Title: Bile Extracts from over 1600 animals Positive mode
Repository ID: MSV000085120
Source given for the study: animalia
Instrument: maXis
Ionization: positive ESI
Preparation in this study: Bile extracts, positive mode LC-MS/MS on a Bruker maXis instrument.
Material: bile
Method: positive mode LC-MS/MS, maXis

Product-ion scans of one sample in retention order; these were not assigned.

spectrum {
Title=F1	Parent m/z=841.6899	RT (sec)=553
# m/z  norm. int. %
291.1930  13
293.2064  11
319.2236  11
549.4935  5
557.4152  4
559.4247  3
585.4460  12
586.4528  4
587.4689  9
588.4700  3
611.4655  4
613.4808  5
839.6731  71
841.6868  100
}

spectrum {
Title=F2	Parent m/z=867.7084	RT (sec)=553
# m/z  norm. int. %
291.1886  10
293.2118  8
319.2202  10
321.2347  6
323.2208  7
583.4310  4
585.4514  4
597.4816  4
611.4584  7
612.4716  4
613.4794  10
614.4623  4
865.6877  48
867.7043  100
}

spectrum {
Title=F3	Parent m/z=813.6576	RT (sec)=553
# m/z  norm. int. %
291.1909  24
293.2091  10
319.2183  9
320.2289  4
523.4692  6
557.4120  7
558.4070  4
559.4267  6
585.4482  16
586.4448  8
587.4590  9
588.4660  4
811.6036  5
813.6600  100
}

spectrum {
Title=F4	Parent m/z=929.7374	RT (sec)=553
# m/z  norm. int. %
349.1988  7
381.2587  17
382.2601  6
645.4512  6
647.4878  5
675.5034  7
867.6974  5
925.7060  6
925.7493  8
926.7285  12
927.5076  5
927.5734  6
927.7333  32
929.7374  100
}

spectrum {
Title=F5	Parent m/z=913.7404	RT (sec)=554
# m/z  norm. int. %
335.2178  11
367.2468  10
615.4904  11
629.4694  11
842.6536  11
842.7094  10
843.6980  8
909.6832  12
910.6100  12
910.6544  8
910.7341  16
911.5689  10
911.7289  100
913.7355  94
}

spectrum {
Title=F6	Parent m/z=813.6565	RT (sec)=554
# m/z  norm. int. %
291.1917  31
293.2076  14
319.2249  13
523.4728  8
557.4178  14
558.4247  5
559.4314  14
560.4366  6
585.4380  18
586.4518  6
587.4631  9
588.4608  5
811.6289  5
813.6569  100
}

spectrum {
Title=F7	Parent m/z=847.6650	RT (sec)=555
# m/z  norm. int. %
184.0781  31
297.1651  26
323.2221  25
355.0678  46
356.0621  25
359.0267  26
371.1021  26
429.0934  20
617.4764  20
843.6686  39
844.6861  43
845.6018  64
845.6666  87
847.6627  100
}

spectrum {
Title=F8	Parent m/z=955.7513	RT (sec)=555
# m/z  norm. int. %
226.9579  18
379.1929  8
381.2056  9
381.2520  10
676.4337  8
818.6168  8
818.6519  9
868.5485  8
887.6884  10
887.7411  13
952.7322  14
953.6863  31
953.7545  26
955.7563  100
}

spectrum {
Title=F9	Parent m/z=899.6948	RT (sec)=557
# m/z  norm. int. %
135.1255  14
267.1208  13
323.1885  17
323.2208  22
615.4576  11
643.4866  10
809.6260  12
831.5633  10
841.7040  23
842.6887  12
895.5919  10
896.6736  11
897.7257  84
899.6964  100
}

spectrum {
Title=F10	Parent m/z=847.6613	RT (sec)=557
# m/z  norm. int. %
223.0640  36
225.0482  20
285.0109  25
299.0653  54
355.0706  100
356.0661  29
359.0267  51
371.0958  48
373.0809  18
429.0877  23
843.6947  20
845.5858  17
845.6774  38
847.6655  50
}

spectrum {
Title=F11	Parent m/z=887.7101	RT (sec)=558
# m/z  norm. int. %
255.1177  10
281.1364  19
309.1647  8
311.2174  10
337.2439  14
339.2434  11
629.4590  12
816.6862  11
817.6400  10
883.7034  23
884.6703  20
884.7121  15
885.5980  33
885.7015  100
}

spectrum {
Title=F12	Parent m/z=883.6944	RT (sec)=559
# m/z  norm. int. %
281.1401  26
309.2095  11
333.2128  15
335.2213  13
337.2254  10
603.4537  12
629.4757  15
813.5826  9
813.6439  17
815.6704  32
816.6911  10
817.6783  9
881.6352  10
883.7028  100
}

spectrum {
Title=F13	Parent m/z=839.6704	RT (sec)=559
# m/z  norm. int. %
291.1954  25
292.1977  6
293.2060  12
319.2229  11
321.2331  3
549.4926  4
557.4177  5
559.4295  5
583.4303  5
585.4495  15
586.4520  5
587.4633  8
611.4697  6
839.6738  100
}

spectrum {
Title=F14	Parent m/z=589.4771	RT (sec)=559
# m/z  norm. int. %
226.9570  9
252.8738  8
293.2036  23
294.1998  7
305.2165  8
307.2193  17
321.2397  13
333.1901  6
335.2563  7
363.2774  11
586.4251  7
587.3947  8
587.4531  23
589.4804  100
}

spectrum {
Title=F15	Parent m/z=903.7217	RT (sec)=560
# m/z  norm. int. %
226.9531  11
269.1363  11
295.1369  11
381.2544  34
647.4938  16
675.5214  22
839.6815  13
899.6277  11
899.7161  34
900.6337  20
900.7008  30
901.6114  20
901.7152  44
903.7288  100
}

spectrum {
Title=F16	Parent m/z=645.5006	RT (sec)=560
# m/z  norm. int. %
121.1102  5
164.9270  6
209.1181  3
218.0438  4
232.9146  5
349.2170  5
351.2509  100
352.2538  26
353.2572  7
379.2613  4
560.2489  4
577.2843  4
643.5305  10
643.5908  4
}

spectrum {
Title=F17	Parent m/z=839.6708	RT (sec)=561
# m/z  norm. int. %
291.1922  29
292.1975  4
293.2096  9
319.2195  9
549.4814  6
557.4149  4
559.4321  4
571.4656  4
583.4324  5
585.4420  13
586.4363  7
587.4580  6
611.4605  6
839.6722  100
}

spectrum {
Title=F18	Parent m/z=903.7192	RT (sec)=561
# m/z  norm. int. %
226.9514  11
267.1187  6
291.1920  6
381.2561  14
382.2611  7
647.4854  10
675.5168  7
839.6815  11
840.6567  6
899.6999  18
900.6938  32
901.5954  8
901.7047  34
903.7237  100
}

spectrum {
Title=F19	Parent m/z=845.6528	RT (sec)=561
# m/z  norm. int. %
211.1060  7
293.2063  26
323.2140  8
585.4461  15
586.4354  8
587.4235  10
587.4601  15
588.4416  10
588.4741  11
589.4580  7
591.4246  10
841.6797  78
842.6919  100
843.6899  62
}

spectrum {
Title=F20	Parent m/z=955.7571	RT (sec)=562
# m/z  norm. int. %
226.9536  8
230.2029  7
381.2203  7
381.2556  11
673.5042  8
755.5465  7
816.6616  6
817.6362  6
886.7000  7
951.7259  6
952.7433  12
953.6225  11
953.7377  27
955.7514  100
}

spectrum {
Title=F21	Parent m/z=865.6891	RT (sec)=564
# m/z  norm. int. %
291.1953  25
293.2062  9
319.2198  16
547.4796  6
583.4351  11
585.4368  7
611.4636  13
613.4831  9
861.6784  9
862.6068  5
862.6532  9
862.6886  12
863.6383  6
865.6934  100
}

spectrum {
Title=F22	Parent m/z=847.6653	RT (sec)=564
# m/z  norm. int. %
158.9716  11
184.0710  18
226.9454  10
269.1451  26
297.1636  15
323.2048  15
563.3869  15
591.4228  12
617.4572  10
843.6931  23
844.6613  30
845.4849  11
845.6635  64
847.6640  100
}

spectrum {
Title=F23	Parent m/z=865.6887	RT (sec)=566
# m/z  norm. int. %
291.1941  15
292.1982  5
293.2059  7
319.2256  15
583.4219  11
585.4462  6
611.4501  14
612.4679  6
613.4796  7
861.7094  5
862.6348  7
862.7081  8
863.6718  5
865.6874  100
}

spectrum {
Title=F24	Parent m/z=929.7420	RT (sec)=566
# m/z  norm. int. %
381.2599  20
382.2639  7
647.4896  4
648.4911  3
673.4988  5
675.5140  9
701.5218  3
865.6868  4
925.7289  5
926.6816  7
926.7233  9
927.6031  4
927.7144  11
929.7436  100
}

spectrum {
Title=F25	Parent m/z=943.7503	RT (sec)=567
# m/z  norm. int. %
365.2354  8
367.2456  14
659.4888  7
661.5081  8
662.4915  7
685.5065  6
687.5247  7
939.7031  11
939.7617  13
940.6489  7
940.7027  20
940.7627  26
941.7471  43
943.7528  100
}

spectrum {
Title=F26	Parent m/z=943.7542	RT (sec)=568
# m/z  norm. int. %
365.2246  9
367.2467  17
659.5121  10
661.4920  13
685.4835  9
687.5169  18
939.6197  9
939.7235  20
939.7692  28
940.7197  23
940.7722  29
941.6679  27
941.7325  81
943.7584  100
}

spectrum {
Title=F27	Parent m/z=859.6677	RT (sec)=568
# m/z  norm. int. %
227.0897  13
281.1378  35
337.2318  15
603.4089  17
603.4543  20
605.4883  14
699.5280  12
855.6353  14
855.6663  13
856.1920  13
856.6261  21
856.7162  16
857.2062  20
857.6813  100
}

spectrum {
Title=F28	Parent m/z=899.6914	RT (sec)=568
# m/z  norm. int. %
269.1383  9
323.2256  18
351.2032  10
351.2412  9
353.2684  10
381.2656  23
643.4872  11
646.4874  10
647.4980  15
675.5180  10
841.6750  10
896.7080  10
897.7141  79
899.6941  100
}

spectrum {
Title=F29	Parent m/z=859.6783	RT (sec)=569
# m/z  norm. int. %
158.9687  11
281.1369  34
309.1992  17
575.4019  14
601.4348  10
603.4074  9
603.4572  12
631.4811  13
795.6222  10
855.6766  12
856.6659  10
857.2112  14
857.6736  59
859.6836  100
}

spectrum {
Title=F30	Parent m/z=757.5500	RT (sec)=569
# m/z  norm. int. %
146.9858  21
226.9568  8
297.1828  16
319.2231  15
320.2134  10
389.2636  9
501.3224  24
585.4355  11
586.4562  11
615.4960  9
639.4914  11
755.4781  16
755.5403  26
757.5511  100
}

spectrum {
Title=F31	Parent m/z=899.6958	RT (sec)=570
# m/z  norm. int. %
381.2173  12
381.2621  23
615.4517  13
617.4341  11
647.4761  10
675.5267  12
839.6804  15
841.6945  24
895.6981  12
896.6108  11
896.6828  12
897.5938  11
897.7067  100
899.7064  89
}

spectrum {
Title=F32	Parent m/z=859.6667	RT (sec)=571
# m/z  norm. int. %
158.9691  7
281.1348  21
311.1863  9
337.2462  9
349.2314  7
351.2569  7
577.3991  7
603.4227  11
659.4854  7
855.6114  6
855.6702  12
857.6373  31
857.6847  51
859.6765  100
}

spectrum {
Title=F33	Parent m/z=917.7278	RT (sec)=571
# m/z  norm. int. %
335.2233  11
367.2501  17
661.4878  10
661.5311  9
913.7037  44
913.7477  60
914.6724  20
914.7526  52
915.1694  22
915.7135  51
915.7372  57
916.1647  9
916.2012  12
917.7400  100
}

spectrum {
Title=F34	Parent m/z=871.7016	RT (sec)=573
# m/z  norm. int. %
95.0941  14
226.9509  20
323.2027  27
323.2206  32
324.2161  20
333.2063  14
589.4291  14
613.4683  15
617.4788  15
867.7040  100
868.7082  83
869.5829  24
869.6450  53
869.7070  73
}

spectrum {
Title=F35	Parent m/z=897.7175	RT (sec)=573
# m/z  norm. int. %
95.0915  9
269.1401  9
319.1845  9
349.1954  9
615.4683  9
643.4879  12
828.5408  12
829.6681  9
830.5469  8
893.7155  13
894.6715  12
894.7172  27
895.6823  23
897.7078  100
}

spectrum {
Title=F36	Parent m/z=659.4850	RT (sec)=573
# m/z  norm. int. %
135.1190  7
211.2069  8
383.2658  7
405.2563  29
409.2508  9
409.2861  7
431.2688  18
521.4547  24
543.4161  11
656.4949  8
657.4289  10
657.5136  14
657.5767  9
659.4779  100
}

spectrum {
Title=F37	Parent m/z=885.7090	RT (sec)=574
# m/z  norm. int. %
226.9501  5
281.1404  10
309.2074  7
335.2176  17
337.2409  6
349.2333  6
629.4780  12
815.5933  5
815.6464  6
815.6843  11
817.6377  7
868.7192  7
883.6945  41
885.7109  100
}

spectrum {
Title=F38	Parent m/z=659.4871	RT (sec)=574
# m/z  norm. int. %
95.0859  10
139.0439  9
226.9502  8
377.2519  10
383.2762  16
405.2516  12
409.2913  16
431.2773  25
433.2793  8
521.4572  16
522.4610  7
543.4398  20
544.4467  7
659.4907  100
}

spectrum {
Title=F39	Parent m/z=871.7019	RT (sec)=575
# m/z  norm. int. %
226.9559  11
267.1132  10
293.2066  10
323.2159  19
613.4757  10
617.4385  9
618.4901  9
867.5446  9
867.6701  42
867.7098  42
868.5964  10
868.7054  46
869.6938  37
871.7051  100
}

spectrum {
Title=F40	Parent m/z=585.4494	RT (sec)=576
# m/z  norm. int. %
158.9606  4
175.0503  4
193.9993  4
247.9199  4
255.1399  4
331.2268  6
333.2288  4
529.3889  7
583.4545  4
585.4476  100
}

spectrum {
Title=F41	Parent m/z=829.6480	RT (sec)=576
# m/z  norm. int. %
146.9881  11
184.0767  18
225.1072  19
226.9568  12
519.3607  10
645.4924  16
647.5180  11
673.4730  8
761.5368  8
769.4822  10
825.6569  12
827.6152  42
827.6823  29
829.6414  100
}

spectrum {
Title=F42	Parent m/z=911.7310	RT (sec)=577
# m/z  norm. int. %
335.2206  10
613.4929  4
615.4913  5
627.4036  3
629.4691  10
655.5018  6
656.4787  4
839.6860  5
841.6823  10
842.6838  10
843.6866  6
909.5626  4
909.7227  23
911.7299  100
}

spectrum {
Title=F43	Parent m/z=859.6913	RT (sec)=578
# m/z  norm. int. %
226.9555  19
281.1425  30
291.1920  20
335.2184  18
337.2343  34
573.3848  22
603.4666  25
631.5050  22
743.5904  31
771.5150  20
855.6826  31
856.6467  32
856.6846  41
857.6702  100
}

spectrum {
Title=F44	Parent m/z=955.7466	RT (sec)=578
# m/z  norm. int. %
381.2401  9
381.2634  14
382.2424  10
405.1968  9
673.4962  19
701.5041  9
885.6662  12
885.7071  18
886.7116  11
887.7197  18
897.7132  9
952.7155  12
953.7203  36
955.7519  100
}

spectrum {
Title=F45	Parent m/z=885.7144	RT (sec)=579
# m/z  norm. int. %
281.1343  7
307.1870  6
335.2180  18
337.2372  6
629.4755  15
630.4792  9
631.4959  6
643.4779  10
769.5887  6
797.6298  7
815.6867  8
867.6915  7
883.7020  39
885.7091  100
}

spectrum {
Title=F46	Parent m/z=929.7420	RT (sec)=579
# m/z  norm. int. %
299.0580  7
355.0698  9
356.0726  10
357.0664  8
359.0286  7
371.1022  6
381.2569  17
675.5151  7
926.6933  11
926.7375  11
927.5992  7
927.6949  15
927.7409  22
929.7385  100
}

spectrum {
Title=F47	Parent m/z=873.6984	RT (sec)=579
# m/z  norm. int. %
267.1208  14
323.1592  10
323.2189  19
353.2736  11
617.4310  10
619.4843  12
645.4982  10
869.6456  11
870.6245  10
870.6819  27
871.5319  9
871.6299  29
871.6949  71
873.7032  100
}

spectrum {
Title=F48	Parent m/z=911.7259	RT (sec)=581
# m/z  norm. int. %
333.1998  6
335.2075  7
615.4465  5
629.4281  6
629.4875  6
655.4724  5
823.6331  5
841.6847  24
842.6634  9
842.6906  9
843.6857  6
909.5770  9
909.7138  22
911.7156  100
}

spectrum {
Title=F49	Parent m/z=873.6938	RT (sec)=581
# m/z  norm. int. %
269.1331  18
297.1690  10
323.2129  13
325.2239  14
353.2723  12
589.4141  8
617.4601  11
804.6389  8
869.6941  11
870.5908  10
870.6856  14
871.5943  15
871.6995  59
873.7014  100
}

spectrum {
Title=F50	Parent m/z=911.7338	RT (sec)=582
# m/z  norm. int. %
319.2252  8
333.2037  4
335.2220  20
337.2318  4
613.4847  4
629.4769  11
631.4597  4
655.5010  6
656.4963  4
840.6837  5
841.6855  18
843.6918  6
909.7204  19
911.7325  100
}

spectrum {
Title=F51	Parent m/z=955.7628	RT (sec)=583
# m/z  norm. int. %
226.9650  11
301.2090  7
375.2393  8
381.2611  13
543.0939  7
674.4992  7
885.7043  18
886.7221  12
887.7286  13
952.7266  8
953.6327  12
953.6799  13
953.7421  17
955.7601  100
}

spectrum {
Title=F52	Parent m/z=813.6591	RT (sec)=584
# m/z  norm. int. %
213.1079  5
291.1941  20
292.1974  7
293.2105  9
319.2226  6
557.4191  17
558.4158  7
559.3612  5
559.4357  5
585.4011  8
585.4477  13
586.4459  6
811.5970  9
813.6594  100
}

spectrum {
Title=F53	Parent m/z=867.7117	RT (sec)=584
# m/z  norm. int. %
291.1962  22
293.1973  7
319.2267  14
583.4362  12
585.4382  8
585.4677  7
611.4449  12
612.4732  6
613.4667  7
614.4881  9
864.6992  6
865.5315  5
865.6909  70
867.7108  100
}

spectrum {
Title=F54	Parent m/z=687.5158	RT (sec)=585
# m/z  norm. int. %
121.1066  3
184.0747  12
411.3062  5
433.2870  9
437.3143  4
459.3099  4
461.3231  4
521.4440  3
547.4694  3
617.5172  6
685.2883  5
685.4352  100
685.5941  6
687.5136  33
}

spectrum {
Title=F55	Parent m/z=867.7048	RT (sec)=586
# m/z  norm. int. %
226.9591  11
263.1666  7
291.1931  29
293.2112  10
319.2277  16
575.5105  6
583.4327  12
585.4214  7
611.3978  8
611.4641  17
613.4750  11
865.5505  13
865.6906  97
867.7018  100
}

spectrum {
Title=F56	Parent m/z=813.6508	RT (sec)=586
# m/z  norm. int. %
263.1669  7
265.1867  5
291.1943  29
319.2249  7
351.2410  7
557.3796  5
557.4194  16
559.4224  7
585.4492  9
586.4532  6
587.4612  5
641.4894  6
811.5881  11
813.6609  100
}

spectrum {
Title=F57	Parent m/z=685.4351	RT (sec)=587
# m/z  norm. int. %
685.4341  100
}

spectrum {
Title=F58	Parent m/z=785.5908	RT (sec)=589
# m/z  norm. int. %
124.0907  31
184.0785  13
301.2157  19
319.2239  17
325.2154  27
420.2755  14
503.3043  8
505.3419  11
529.3483  21
613.4588  12
614.4836  9
714.5343  8
783.5920  23
785.5895  100
}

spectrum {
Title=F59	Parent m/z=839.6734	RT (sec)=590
# m/z  norm. int. %
226.9577  5
291.1183  4
291.1974  31
292.1953  9
293.2075  12
317.2083  9
319.2148  5
319.2295  5
557.4182  5
571.4703  7
583.4304  6
585.4655  11
586.4524  7
839.6761  100
}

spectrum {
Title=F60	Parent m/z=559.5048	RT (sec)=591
# m/z  norm. int. %
158.9731  3
279.2299  2
303.2340  12
304.2289  4
559.5118  100
}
